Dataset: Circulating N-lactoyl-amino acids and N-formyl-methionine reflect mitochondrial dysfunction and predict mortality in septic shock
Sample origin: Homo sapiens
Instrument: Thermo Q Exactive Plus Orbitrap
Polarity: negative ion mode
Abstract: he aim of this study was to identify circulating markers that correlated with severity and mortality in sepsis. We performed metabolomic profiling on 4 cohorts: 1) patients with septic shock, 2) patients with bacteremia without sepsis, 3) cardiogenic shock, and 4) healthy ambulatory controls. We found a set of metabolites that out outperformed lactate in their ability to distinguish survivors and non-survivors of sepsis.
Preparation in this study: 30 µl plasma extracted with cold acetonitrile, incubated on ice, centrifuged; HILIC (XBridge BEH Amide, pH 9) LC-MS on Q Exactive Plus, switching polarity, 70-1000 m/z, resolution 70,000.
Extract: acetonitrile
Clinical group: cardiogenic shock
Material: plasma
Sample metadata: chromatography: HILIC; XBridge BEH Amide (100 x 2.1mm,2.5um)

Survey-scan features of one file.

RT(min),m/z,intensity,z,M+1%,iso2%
5.18,167.066,2.0e7,-,-,-
5.18,105.038,1.8e7,-,-,-
5.18,123.048,1.6e7,-,-,-
5.18,245.078,1.5e7,1,9,-
5.18,131.035,1.3e7,1,6,-
5.18,245.097,1.2e7,1,2,-
5.18,149.055,1.2e7,-,-,-
5.18,359.120,1.0e7,1,10,3
5.18,222.062,9.7e6,1,10,2
5.18,85.030,9.1e6,1,5,9
5.18,136.033,8.4e6,-,-,-
5.18,365.139,8.0e6,1,8,3
5.18,136.052,5.0e6,-,-,-
5.18,184.073,5.0e6,-,-,-
5.18,95.014,4.8e6,1,5,-
5.18,90.019,4.5e6,-,-,-
5.18,228.082,4.4e6,-,-,-
5.18,221.067,3.1e6,1,8,33
5.18,565.302,2.7e6,1,39,-
5.18,425.141,2.4e6,1,20,-
5.18,100.031,2.3e6,-,-,-
5.18,83.014,2.1e6,-,-,-
5.18,73.030,1.7e6,-,-,-
5.18,117.038,1.4e6,-,-,-
5.18,166.062,1.3e6,-,-,-
5.18,321.113,1.2e6,-,-,-
5.18,567.318,1.2e6,1,33,-
5.18,227.087,1.2e6,-,-,-
5.18,225.062,1.1e6,-,-,-
5.18,431.161,1.0e6,-,-,-
5.20,71.014,4.0e7,1,4,2
5.20,324.072,6.5e6,1,15,-
5.20,75.009,2.8e6,-,-,-
5.20,117.019,1.3e6,-,-,-
5.22,367.105,6.7e6,1,15,-
5.22,366.109,1.8e6,-,-,-
5.22,372.130,1.3e6,-,-,-
5.24,102.056,3.4e6,1,5,-
5.26,310.093,2.5e6,1,8,-
5.26,617.302,1.9e6,1,23,-
5.26,249.024,1.8e6,-,-,-
5.26,116.929,1.6e6,-,-,-
5.26,256.991,1.4e6,-,-,-
5.28,167.021,2.5e8,1,5,1
5.28,182.032,2.3e7,1,6,-
5.28,168.018,3.7e6,1,5,-
5.28,347.084,2.8e6,-,-,-
5.28,183.016,2.6e6,-,-,-
5.28,139.026,2.5e6,1,4,-
5.28,245.043,1.4e6,-,-,-
5.28,145.014,1.2e6,-,-,-
5.30,335.050,1.1e8,1,10,1
5.30,165.005,4.4e6,-,-,-
5.30,166.013,4.1e6,-,-,-
5.30,573.276,3.1e6,1,27,-
5.30,154.966,2.0e6,-,-,-
5.32,315.042,3.7e6,1,11,-
5.32,209.067,3.5e6,1,7,-
5.32,333.069,1.1e6,-,-,-
5.32,613.271,1.1e6,-,-,-
5.34,165.040,1.4e7,1,5,1
5.34,529.250,3.2e6,1,23,-
5.34,303.058,2.4e6,-,-,-
5.34,144.030,2.1e6,-,-,-
5.34,323.079,2.0e6,-,-,-
5.34,103.040,1.1e6,1,6,-
5.36,135.030,7.5e7,-,-,-
5.36,75.009,1.2e6,-,-,-
5.36,315.093,1.2e6,-,-,-
5.38,149.045,2.6e7,1,6,-
5.38,329.109,3.6e6,1,13,-
5.38,485.224,1.5e6,-,-,-
5.38,373.125,1.3e6,-,-,-
5.42,158.989,1.4e7,-,-,-
5.42,142.975,1.7e6,-,-,-
5.42,83.025,1.3e6,1,3,-
5.44,114.980,2.8e6,-,-,-
5.44,103.040,1.0e6,-,-,-
5.48,548.899,6.0e6,1,13,33
5.48,408.911,3.5e6,1,11,31
5.48,142.975,2.6e6,1,7,-
5.48,646.876,2.0e6,1,16,43
5.48,137.996,1.7e6,-,-,-
5.48,506.888,1.6e6,1,13,37
5.48,91.050,1.6e6,-,-,-
5.50,156.991,3.8e8,1,4,7
5.50,352.945,3.7e7,1,8,21
5.50,254.968,2.1e7,1,7,14
5.50,450.922,1.7e7,1,11,27
5.50,139.976,9.1e6,1,3,7
5.50,310.934,5.2e6,1,7,23
5.50,335.930,1.2e6,1,6,22
5.50,212.957,1.2e6,-,-,-
5.50,205.989,1.1e6,-,-,-
5.50,392.880,1.1e6,-,-,-
5.52,130.051,1.5e6,-,-,-
5.53,189.027,6.3e7,1,2,7
5.53,186.017,2.1e7,1,6,8
5.53,221.064,1.8e7,-,-,-
5.53,218.054,1.3e7,1,3,7
5.53,384.982,5.5e6,1,7,22
5.53,287.004,3.1e6,1,4,13
5.53,482.958,2.9e6,1,8,27
5.53,215.044,2.3e6,-,-,-
5.53,381.971,2.0e6,1,10,17
5.53,580.936,1.3e6,-,-,-
5.53,223.062,1.3e6,-,-,-
5.53,283.994,1.2e6,-,-,-
5.53,417.018,1.1e6,-,-,-
5.53,479.948,1.0e6,-,-,-
5.55,91.051,8.8e7,-,-,-
5.55,158.970,2.5e6,1,5,-
5.55,130.062,1.6e6,-,-,-
5.55,370.078,1.2e6,1,14,-
5.57,88.041,1.8e7,1,5,10
5.57,228.039,3.3e6,1,5,-
5.57,231.058,1.8e6,-,-,-
5.57,133.081,1.2e6,-,-,-
5.57,168.078,1.2e6,1,12,-
5.59,294.903,1.7e6,1,7,23
5.61,114.980,3.3e6,-,-,-
5.61,137.996,1.7e6,1,6,9
5.61,201.124,1.3e6,-,-,-
5.63,119.017,2.2e6,-,-,-
5.63,83.025,1.5e6,1,5,-
5.63,179.038,1.2e6,-,-,-
5.65,165.040,1.8e7,1,5,1
5.65,173.093,1.4e7,1,8,-
5.65,248.065,1.8e6,-,-,-
5.65,216.028,1.8e6,1,7,-
5.67,118.051,4.3e7,1,5,-
5.67,195.051,1.1e7,1,7,1
5.67,220.119,7.5e6,1,10,-
5.67,135.030,5.3e6,-,-,-
5.67,229.175,4.5e6,1,8,-
5.67,146.082,3.7e6,1,5,-
5.67,89.025,3.1e6,-,-,-
5.67,152.120,1.7e6,-,-,-
5.67,275.065,1.6e6,-,-,-
5.69,145.014,4.3e6,-,-,-
5.69,298.114,2.6e6,-,-,-
5.69,101.025,2.5e6,1,5,-
5.69,315.042,1.8e6,1,12,-
5.69,304.134,1.0e6,-,-,-
5.71,127.051,1.3e7,1,5,-
5.73,200.054,9.4e6,-,-,-
5.73,173.053,3.8e6,-,-,-
5.73,209.054,3.3e6,-,-,-
5.73,238.994,2.6e6,-,-,-
5.73,119.017,2.0e6,-,-,-
5.73,278.986,1.1e6,-,-,-
5.73,179.038,1.1e6,-,-,-
5.75,320.997,7.0e6,-,-,-
5.75,403.000,7.0e6,1,13,5
5.75,141.010,5.3e6,1,5,-
5.75,76.032,3.4e6,-,-,-
5.75,74.025,2.0e6,-,-,-
5.75,170.043,1.3e6,-,-,-
5.77,158.034,8.9e6,-,-,-
5.77,156.028,5.1e6,1,8,-
5.77,485.003,4.8e6,1,14,7
5.77,567.006,3.3e6,1,18,9
5.77,322.041,2.4e6,-,-,-
5.77,404.044,2.3e6,-,-,-
5.77,649.009,2.1e6,1,15,-
5.77,240.038,1.8e6,-,-,-
5.77,320.034,1.6e6,-,-,-
5.77,486.047,1.5e6,-,-,-
5.77,402.037,1.3e6,-,-,-
5.77,731.012,1.3e6,-,-,-
5.77,238.031,1.0e6,-,-,-
5.79,99.007,1.1e7,-,-,-
5.81,141.017,9.4e8,-,-,-
5.81,223.020,1.6e8,-,-,-
5.81,124.002,2.9e7,-,-,-
5.81,225.024,2.1e6,1,9,-
5.81,291.008,1.7e6,-,-,-
5.81,82.003,1.1e6,-,-,-
5.82,127.001,5.1e6,1,6,-
5.82,206.005,2.0e6,-,-,-
5.86,141.011,5.9e6,-,-,-
5.86,141.024,2.7e6,-,-,-
5.86,140.962,2.1e6,-,-,-
5.86,141.008,1.5e6,-,-,-
5.86,341.109,1.3e6,-,-,-
5.86,401.130,1.1e6,-,-,-
5.90,227.065,2.4e7,1,7,-
5.90,140.997,1.5e6,-,-,-
5.92,145.062,2.5e7,1,6,-
5.92,309.068,8.2e6,1,10,-
5.92,391.071,6.2e6,1,11,-
5.92,141.012,6.1e6,-,-,-
5.92,141.011,5.2e6,-,-,-
5.92,473.074,3.7e6,1,19,-
5.92,555.077,2.2e6,1,23,-
5.92,167.044,1.5e6,-,-,-
5.92,637.080,1.5e6,-,-,-
5.92,127.051,1.3e6,-,-,-
5.92,249.047,1.1e6,-,-,-
5.92,305.009,1.1e6,-,-,-
5.92,719.083,1.0e6,-,-,-
5.94,879.044,1.7e6,-,-,-
5.94,125.005,1.0e6,-,-,-
5.96,154.062,3.3e6,1,9,-
5.96,236.065,2.0e6,-,-,-
5.98,107.045,4.9e6,-,-,-
5.98,186.038,3.5e6,-,-,-
5.98,353.055,1.6e6,-,-,-
5.98,271.052,1.5e6,-,-,-
5.98,435.058,1.4e6,-,-,-
5.98,141.036,1.4e6,-,-,-
6.00,189.048,8.1e6,-,-,-
6.00,141.074,2.1e6,-,-,-
6.00,104.036,2.0e6,-,-,-
6.02,131.046,1.8e6,-,-,-
6.02,213.049,1.7e6,-,-,-
6.04,193.035,2.9e6,-,-,-
6.04,275.039,1.5e6,-,-,-
6.05,215.067,2.6e6,-,-,-
6.05,237.049,1.2e6,-,-,-
6.09,99.007,1.4e7,-,-,-
6.09,250.081,3.0e6,-,-,-
6.09,168.078,2.7e6,-,-,-
6.11,256.091,1.6e6,-,-,-
6.11,174.088,1.5e6,-,-,-
6.11,250.031,1.3e6,-,-,-
6.11,131.083,1.1e6,-,-,-
6.17,345.016,1.5e7,1,10,2
6.17,715.038,9.7e6,1,22,9
6.17,427.018,8.6e6,1,13,-
6.17,656.997,6.3e6,1,16,4
6.17,509.021,4.9e6,1,14,-
6.17,373.010,1.5e6,-,-,-
6.17,140.998,1.4e6,-,-,-
6.17,141.037,1.1e6,-,-,-
6.17,627.976,1.0e6,-,-,-
6.19,305.023,2.1e8,1,9,2
6.19,387.027,1.4e8,1,11,2
6.19,469.029,7.3e7,1,13,3
6.19,551.032,3.9e7,1,16,4
6.19,633.035,1.9e7,1,18,4
6.19,263.012,1.3e7,1,7,2
6.19,224.023,1.0e7,-,-,-
6.19,143.021,8.2e6,-,-,-
6.19,574.993,7.1e6,1,13,4
6.19,739.000,4.1e6,1,22,5
6.19,797.042,3.5e6,1,24,-
6.19,821.003,2.9e6,1,29,-
6.19,903.006,1.9e6,1,23,-
6.19,879.044,1.8e6,-,-,-
6.19,697.998,1.4e6,1,16,-
6.19,668.977,1.2e6,2,47,-
6.19,141.028,1.2e6,-,-,-
6.19,709.979,1.2e6,-,-,-
6.19,985.008,1.0e6,1,30,-
6.21,142.020,4.2e7,-,-,-
6.21,492.990,5.7e6,1,12,3
6.21,288.008,2.4e6,-,-,-
6.21,370.011,1.7e6,1,12,-
6.21,591.025,1.7e6,1,16,-
6.21,615.995,1.5e6,2,47,-
6.21,926.967,1.1e6,1,37,-
6.21,223.009,1.1e6,-,-,-
6.23,181.009,2.0e7,-,-,-
6.23,141.012,6.5e6,-,-,-
6.23,410.987,5.1e6,-,-,-
6.23,122.022,1.9e6,1,7,-
6.23,140.960,1.9e6,-,-,-
6.23,141.072,1.7e6,-,-,-
6.25,99.007,1.5e7,1,2,-
6.25,328.984,2.3e6,1,9,-
6.27,94.981,3.1e6,-,-,-
6.27,246.981,2.6e6,1,7,-
6.27,83.025,2.4e6,-,-,-
6.27,155.002,1.6e6,-,-,-
6.28,193.035,2.4e6,-,-,-
6.30,179.056,2.2e7,1,7,1
6.30,239.077,1.2e7,1,8,2
6.30,154.062,1.0e7,1,6,-
6.30,168.078,5.2e6,1,7,-
6.30,145.062,1.6e6,1,5,-
6.30,161.045,1.5e6,1,6,-
6.30,165.040,1.3e6,-,-,-
6.32,417.038,4.5e6,1,22,11
6.32,375.027,2.2e6,1,19,11
6.32,499.041,1.7e6,1,24,13
6.32,146.046,1.3e6,-,-,-
6.34,313.053,9.9e7,1,20,13
6.34,335.035,2.5e7,1,19,13
6.34,156.023,2.3e7,2,15,-
6.34,291.084,2.0e7,1,10,-
6.34,343.995,6.3e6,1,10,-
6.34,133.014,5.1e6,1,6,1
6.34,136.033,4.8e6,1,4,1
6.34,157.022,3.3e6,2,10,-
6.34,315.042,3.1e6,1,11,-
6.34,627.113,1.9e6,1,53,38
6.34,649.095,1.7e6,1,48,34
6.34,261.073,1.1e6,-,-,-
6.38,195.051,2.9e6,1,6,2
6.40,135.030,1.6e6,-,-,-
6.42,112.937,1.2e6,-,-,-
6.48,193.035,1.2e6,-,-,-
6.50,96.959,2.1e6,-,-,-
6.52,315.042,4.2e6,-,-,-
6.52,291.084,3.6e6,1,11,-
6.52,296.038,2.0e6,1,7,8
6.52,343.995,1.6e6,-,-,-
6.54,200.945,1.1e6,-,-,-
6.56,194.927,9.9e7,-,-,-
6.56,196.923,9.1e6,-,-,-
6.56,216.909,5.6e6,-,-,-
6.56,118.942,3.7e6,-,-,-
6.56,336.859,1.6e6,-,-,-
6.56,97.960,1.5e6,-,-,-
6.56,178.963,1.2e6,-,-,-
6.58,96.960,1.4e8,1,0,7
6.60,174.937,5.7e6,-,-,-
6.60,112.937,2.6e6,-,-,-
6.60,252.915,1.6e6,-,-,-
6.62,136.033,3.4e6,-,-,-
6.62,129.019,3.0e6,1,5,-
6.62,173.009,1.8e6,1,7,-
6.62,85.030,1.2e6,-,-,-
6.64,133.014,3.7e6,1,4,-
6.64,315.042,3.5e6,1,11,-
6.64,195.051,1.6e6,-,-,-
6.64,175.025,1.2e6,-,-,-
6.64,155.002,1.2e6,-,-,-
6.64,135.030,1.1e6,-,-,-
6.68,389.051,1.9e7,1,10,4
6.68,605.157,1.0e6,-,-,-
6.70,313.065,4.4e6,1,12,-
6.70,583.174,3.0e6,1,25,5
6.72,291.084,1.1e9,1,11,2
6.72,621.121,1.3e7,1,21,6
6.72,145.038,6.1e6,-,-,-
6.72,72.772,3.3e6,-,-,-
6.72,247.094,2.2e6,1,8,-
6.72,273.073,1.9e6,1,19,-
6.72,951.158,1.7e6,1,29,-
6.72,913.212,1.1e6,1,38,-
6.72,88.040,1.1e6,-,-,-
6.74,329.031,2.2e8,1,10,2
6.74,164.012,1.6e8,2,11,-
6.74,659.068,8.9e6,1,25,5
6.74,494.049,7.0e6,2,30,-
6.74,329.532,6.3e6,-,-,-
6.74,333.023,4.2e6,1,14,-
6.74,166.008,3.5e6,2,10,-
6.74,351.012,2.9e6,1,11,-
6.74,721.068,1.4e6,-,-,-
6.74,164.510,1.2e6,-,-,-
6.82,89.025,1.3e6,-,-,-
6.88,173.009,1.1e6,1,7,-
6.94,191.020,3.8e7,1,7,2
6.96,111.009,2.0e6,1,6,-
7.06,343.995,1.2e7,1,11,2
7.14,239.017,5.5e6,1,6,9
7.14,315.042,3.0e6,1,11,2
7.33,195.051,1.2e6,-,-,-
7.75,172.958,2.4e6,-,-,-
8.01,172.958,3.0e6,-,-,-
8.01,131.083,1.0e6,-,-,-
8.10,172.958,2.9e6,-,-,-
8.10,173.104,2.8e6,1,7,-
8.14,131.083,1.7e6,1,6,-
8.20,145.098,6.9e6,1,7,-
8.34,172.958,3.2e6,-,-,-
8.36,155.002,1.4e6,-,-,-
8.68,172.958,2.7e6,-,-,-
9.08,343.995,2.6e7,1,12,2
9.08,291.084,3.7e6,-,-,-
9.08,342.000,1.6e6,-,-,-
9.29,89.025,1.1e6,-,-,-
9.42,141.017,2.3e6,-,-,-
9.42,155.002,1.4e6,-,-,-
9.54,172.958,2.5e6,-,-,-
9.65,172.958,2.9e6,-,-,-
9.65,155.002,1.4e6,-,-,-
9.74,172.958,3.1e6,-,-,-
9.74,141.017,2.4e6,-,-,-
9.84,96.970,1.9e6,-,-,-
9.84,155.002,1.5e6,-,-,-
9.95,172.958,3.6e6,-,-,-
10.19,172.958,3.9e6,-,-,-
10.45,172.958,3.9e6,-,-,-
10.49,155.002,1.4e6,-,-,-
10.58,141.017,2.6e6,-,-,-
10.88,172.958,3.5e6,-,-,-
11.02,172.958,4.1e6,-,-,-
11.15,172.958,4.1e6,-,-,-
11.15,141.017,2.6e6,-,-,-
11.15,96.970,1.8e6,-,-,-
11.30,89.025,1.2e6,-,-,-
11.32,172.958,4.3e6,-,-,-
11.47,96.970,1.8e6,-,-,-
11.47,116.929,1.3e6,-,-,-
12.10,96.970,1.7e6,-,-,-
12.28,89.025,1.2e6,-,-,-
